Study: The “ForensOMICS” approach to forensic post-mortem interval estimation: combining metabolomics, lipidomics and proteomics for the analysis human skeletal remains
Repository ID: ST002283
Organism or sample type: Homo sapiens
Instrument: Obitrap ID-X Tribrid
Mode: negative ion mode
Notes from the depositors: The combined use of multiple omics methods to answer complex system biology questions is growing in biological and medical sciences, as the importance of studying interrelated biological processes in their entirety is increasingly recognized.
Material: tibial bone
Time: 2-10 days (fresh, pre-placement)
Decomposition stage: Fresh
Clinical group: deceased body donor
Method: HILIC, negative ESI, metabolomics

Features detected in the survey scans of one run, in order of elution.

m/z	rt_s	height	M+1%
607.456	473	9.8e4	50
1067.849	473	6.3e4	-
1181.936	473	6.0e4	-
893.630	473	4.8e4	68
861.678	473	4.4e4	-
709.361	473	3.5e4	-
865.674	474	6.1e4	55
771.552	474	6.0e4	51
865.533	474	5.2e4	55
752.598	474	3.8e4	-
871.550	474	1.0e5	58
1009.788	474	5.4e4	-
939.535	474	4.6e4	-
862.678	474	3.9e4	-
604.456	475	1.6e5	42
623.451	475	1.4e5	41
905.705	475	1.3e5	-
356.279	475	1.3e5	25
1031.697	475	1.0e5	-
760.578	476	3.8e4	-
832.565	477	1.2e5	45
1036.807	477	6.0e4	-
822.651	478	1.1e5	23
610.503	478	4.7e4	-
653.535	478	5.4e4	-
929.703	478	3.8e4	-
695.544	479	8.8e4	57
1035.803	479	7.8e4	-
436.875	479	4.2e4	-
858.580	480	1.4e5	54
815.628	480	1.1e5	37
926.568	480	5.2e4	48
755.564	480	4.4e4	-
783.560	480	4.9e4	67
588.895	480	4.8e4	-
667.550	480	3.7e4	-
855.656	480	3.7e4	-
607.456	481	2.0e5	47
840.611	481	5.4e4	-
491.315	481	3.7e4	-
652.511	481	1.7e5	45
865.633	481	1.0e5	41
623.534	481	8.5e4	-
769.545	481	5.8e4	43
586.495	481	5.7e4	45
903.691	481	5.7e4	-
916.654	481	4.1e4	-
949.658	481	4.0e4	68
853.597	481	3.9e4	-
679.549	482	9.9e4	37
1057.713	482	8.1e4	71
780.564	482	6.3e4	-
693.566	482	5.6e4	-
696.505	482	5.3e4	-
471.382	482	5.0e4	-
644.379	482	4.8e4	-
721.560	482	1.3e5	54
933.661	482	9.8e4	-
809.612	482	5.8e4	58
695.502	482	5.3e4	-
930.706	482	5.0e4	-
831.560	482	4.2e4	-
1033.789	482	3.9e4	83
979.705	483	1.8e5	-
764.610	483	1.4e5	25
871.549	483	6.9e4	-
598.514	483	6.1e4	-
993.683	483	4.8e4	-
1073.818	483	4.3e4	-
852.624	483	4.3e4	-
694.568	483	4.1e4	-
952.671	483	3.5e4	-
750.542	483	1.6e5	46
795.560	483	1.3e5	59
769.581	483	1.2e5	47
571.495	483	8.6e4	50
494.359	484	1.7e5	-
481.329	484	1.6e5	42
581.432	484	1.5e5	35
705.438	484	7.4e4	45
816.610	484	7.3e4	63
897.567	484	5.2e4	-
877.551	484	5.0e4	-
535.384	484	3.6e4	-
934.663	485	1.1e5	-
700.526	485	1.1e5	42
954.702	485	7.2e4	-
1016.706	485	4.9e4	-
628.550	485	3.7e4	-
807.596	485	1.7e5	51
1045.713	485	5.9e4	-
786.571	485	4.5e4	-
673.392	485	3.7e4	-
1012.710	486	3.6e4	-
885.565	487	1.1e5	53
879.549	487	6.4e4	40
1081.865	487	6.3e4	95
823.590	487	5.4e4	67
835.664	487	1.5e5	47
929.683	487	1.2e5	58
953.704	487	1.2e5	-
1166.256	487	7.9e4	65
1007.696	487	7.8e4	59
483.326	487	6.4e4	40
1195.950	487	6.2e4	91
951.669	487	5.2e4	-
814.626	487	4.3e4	-
977.722	487	4.3e4	-
582.508	488	9.6e4	43
520.908	488	8.4e4	-
1163.258	488	7.5e4	93
1190.276	488	5.5e4	-
446.904	488	1.4e5	-
452.921	488	1.2e5	-
959.678	488	9.7e4	89
1191.278	488	6.8e4	107
1002.692	488	4.5e4	-
751.408	488	3.7e4	-
943.723	489	1.6e5	68
1165.256	489	9.5e4	-
903.652	489	7.4e4	58
710.501	489	1.9e5	55
909.661	489	1.5e5	63
664.511	489	1.2e5	36
942.713	489	1.1e5	-
517.298	489	4.8e4	-
1107.880	489	4.4e4	86
773.376	489	4.3e4	-
919.598	489	4.2e4	77
618.351	489	4.0e4	-
1027.703	489	3.9e4	-
808.631	489	3.6e4	-
384.933	490	1.6e5	-
844.597	490	1.4e5	-
1019.698	490	6.0e4	-
508.874	490	5.4e4	-
635.534	490	5.2e4	-
708.568	490	4.8e4	-
849.604	490	4.7e4	-
439.282	490	3.9e4	-
956.704	491	1.5e5	-
514.891	491	1.2e5	-
823.619	491	8.3e4	-
582.878	491	7.7e4	-
576.861	491	6.3e4	-
368.888	491	4.6e4	-
719.578	491	4.0e4	-
831.560	491	3.9e4	-
446.261	491	3.7e4	-
827.579	491	8.4e4	67
911.581	491	8.0e4	-
440.887	491	6.6e4	-
1041.719	491	6.0e4	80
610.539	491	5.5e4	-
854.598	491	5.4e4	75
970.746	491	5.3e4	-
769.581	492	1.2e5	45
917.707	492	9.4e4	65
791.562	492	6.8e4	-
374.905	492	4.8e4	-
644.849	492	3.9e4	-
853.598	492	3.7e4	-
574.495	492	5.4e4	-
1011.706	492	4.3e4	-
869.609	493	3.8e4	-
891.653	493	1.8e5	79
1014.707	493	1.4e5	70
958.739	493	1.2e5	-
821.649	493	8.4e4	56
942.561	493	6.2e4	-
726.542	493	5.7e4	-
787.567	493	4.0e4	-
609.344	494	1.5e5	44
796.560	494	7.9e4	-
915.651	494	6.9e4	63
885.565	495	1.1e5	51
785.568	495	1.0e5	-
773.567	495	9.9e4	38
867.548	495	5.2e4	69
953.552	495	4.4e4	-
936.543	495	3.8e4	-
1036.728	495	3.7e4	-
1082.868	495	3.6e4	-
848.667	495	1.1e5	-
873.565	495	1.1e5	-
875.621	495	1.1e5	72
965.613	495	7.0e4	73
832.648	495	6.9e4	-
1069.865	495	6.5e4	76
1183.950	495	4.9e4	91
1195.950	495	4.7e4	-
826.565	495	3.9e4	-
957.735	496	1.8e5	-
881.631	496	1.2e5	-
756.462	496	4.7e4	-
895.644	496	4.3e4	-
799.547	496	4.0e4	-
845.599	496	3.5e4	-
879.614	496	3.7e4	-
967.568	497	1.2e5	-
1062.743	497	9.3e4	91
827.638	497	7.2e4	56
889.551	497	6.0e4	74
909.702	497	5.9e4	-
1036.562	497	5.3e4	-
794.601	497	4.7e4	-
911.536	497	4.4e4	-
821.566	497	1.7e5	-
822.572	497	1.5e5	-
968.575	497	1.3e5	38
961.551	497	1.2e5	87
939.600	497	1.2e5	39
948.658	497	1.2e5	57
1168.923	497	9.7e4	-
743.600	497	9.3e4	49
901.638	497	8.2e4	44
733.438	497	7.7e4	-
1020.697	497	6.7e4	-
1029.538	497	5.7e4	77
1017.714	497	5.2e4	-
1057.788	497	4.6e4	-
883.559	497	4.1e4	-
823.590	498	1.7e5	56
851.622	498	1.5e5	-
861.579	498	1.1e5	55
907.644	498	8.2e4	74
877.590	498	6.5e4	48
847.573	498	5.2e4	-
793.597	499	8.3e4	-
781.579	499	8.2e4	56
930.708	499	6.8e4	-
933.582	499	6.7e4	61
976.679	499	7.1e4	-
875.660	499	4.6e4	-
850.608	499	4.6e4	-
985.613	500	1.2e5	51
1169.926	500	4.1e4	-
845.629	500	1.7e5	63
795.633	500	1.2e5	65
891.690	500	1.2e5	57
929.702	501	8.9e4	-
927.604	501	6.2e4	-
1089.760	501	5.7e4	-
1053.600	501	5.3e4	63
888.599	501	5.3e4	-
1193.935	501	8.9e4	110
1123.900	501	8.9e4	-
519.389	501	8.5e4	36
985.693	501	8.2e4	-
883.642	501	7.8e4	-
849.605	501	7.6e4	-
560.347	501	7.3e4	-
975.677	501	7.2e4	-
1059.619	501	6.6e4	-
797.593	501	4.2e4	-
751.409	501	3.5e4	-
852.660	501	3.5e4	-
1059.729	502	1.5e5	-
995.705	502	7.6e4	-
773.568	503	7.0e4	-
611.487	503	4.9e4	-
903.652	503	4.9e4	86
452.311	503	4.7e4	-
959.598	503	4.1e4	-
637.502	503	1.2e5	-
873.566	503	6.8e4	49
1183.950	503	6.5e4	-
986.695	503	5.2e4	-
690.391	503	4.4e4	-
960.600	503	4.2e4	-
867.549	503	4.1e4	-
1016.745	503	4.0e4	-
914.613	503	3.9e4	-
955.701	504	2.0e5	-
655.495	504	1.4e5	39
965.613	504	1.1e5	58
819.612	504	8.7e4	63
1001.689	504	7.7e4	-
1069.864	504	5.0e4	96
545.313	504	3.8e4	-
759.576	504	1.1e5	-
1060.732	504	8.2e4	49
606.322	504	4.6e4	-
840.565	504	3.5e4	-
1012.712	505	5.2e4	-
411.268	505	3.9e4	-
445.258	505	1.4e5	-
1167.920	505	1.2e5	-
627.474	505	1.1e5	59
920.712	505	9.8e4	-
682.512	505	7.6e4	-
855.614	505	6.5e4	-
1029.538	505	6.5e4	-
638.507	505	5.3e4	-
1098.886	505	5.3e4	-
1035.556	505	4.3e4	-
821.565	506	1.6e5	-
961.551	506	1.6e5	-
598.539	506	1.2e5	41
908.725	506	1.1e5	-
769.612	506	1.1e5	53
760.577	506	6.1e4	-
1063.744	506	5.9e4	49
877.590	506	5.9e4	-
884.632	506	5.2e4	-
823.564	506	4.8e4	-
758.668	506	4.5e4	-
862.578	506	4.4e4	-
885.655	506	4.2e4	-
1169.926	506	3.9e4	-
744.553	506	1.9e5	53
801.583	506	1.8e5	-
757.676	506	8.1e4	-
1023.729	506	7.8e4	89
797.594	506	4.3e4	-
482.331	506	4.1e4	-
883.559	506	3.9e4	-
889.635	506	3.8e4	-
681.509	507	1.8e5	-
732.438	507	1.8e5	-
967.568	507	1.4e5	-
899.706	507	1.4e5	25
368.245	507	8.2e4	-
882.631	507	7.5e4	-
1194.938	507	6.3e4	83
755.544	507	6.2e4	-
1030.542	507	5.8e4	-
874.602	507	5.5e4	-
907.721	508	1.7e5	-
847.579	508	1.5e5	74
568.529	508	1.2e5	46
987.566	508	1.2e5	48
993.583	508	1.1e5	64
974.672	508	8.9e4	-
887.594	508	8.5e4	-
783.387	508	8.5e4	-
795.933	508	8.0e4	51
1088.758	508	7.2e4	88
1046.712	508	5.4e4	-
915.566	508	5.0e4	82
887.668	508	4.9e4	-
784.379	508	4.7e4	-
649.371	508	4.6e4	-
903.606	508	6.3e4	87
1055.553	508	5.4e4	-
1037.694	508	5.2e4	-
723.575	509	4.3e4	-
477.342	509	4.0e4	-
841.651	509	1.5e5	45
847.663	509	9.1e4	57
757.559	509	8.8e4	68
927.666	509	6.1e4	-
1019.702	509	4.8e4	-
1061.571	509	4.3e4	-
1002.697	510	6.2e4	-
463.326	510	4.5e4	-
844.633	510	4.3e4	-
868.609	510	3.7e4	-
911.677	511	1.8e5	-
1034.717	511	1.0e5	-
813.607	511	5.3e4	64
930.692	511	5.1e4	-
896.688	511	1.6e5	-
680.510	511	6.6e4	-
884.648	511	4.6e4	-
734.555	511	4.4e4	-
952.671	511	4.0e4	-
1039.733	511	3.5e4	-
832.660	512	1.0e5	65
862.643	512	3.8e4	-
1075.835	512	3.5e4	78
741.565	512	1.7e5	48
653.490	512	1.5e5	48
912.681	512	1.1e5	-
663.518	512	1.1e5	40
977.689	512	9.4e4	67
1030.724	512	7.5e4	-
899.644	512	4.7e4	-
904.693	512	3.5e4	-
649.550	513	1.5e5	41
801.624	513	1.3e5	32
800.623	513	1.3e5	-
674.462	513	1.0e5	51
1047.730	513	8.4e4	-
643.374	513	8.2e4	-
564.533	513	7.9e4	-
954.688	513	7.3e4	-
881.669	513	6.9e4	-
1011.708	513	5.8e4	87
733.551	513	4.7e4	-
972.661	513	4.4e4	-
676.517	513	4.0e4	-
707.526	514	1.5e5	47
767.577	514	5.1e4	-
1075.675	514	3.7e4	-
852.655	514	8.8e4	-
953.684	515	1.0e5	-
855.610	515	5.5e4	-
811.569	515	4.4e4	-
1008.738	515	1.3e5	-
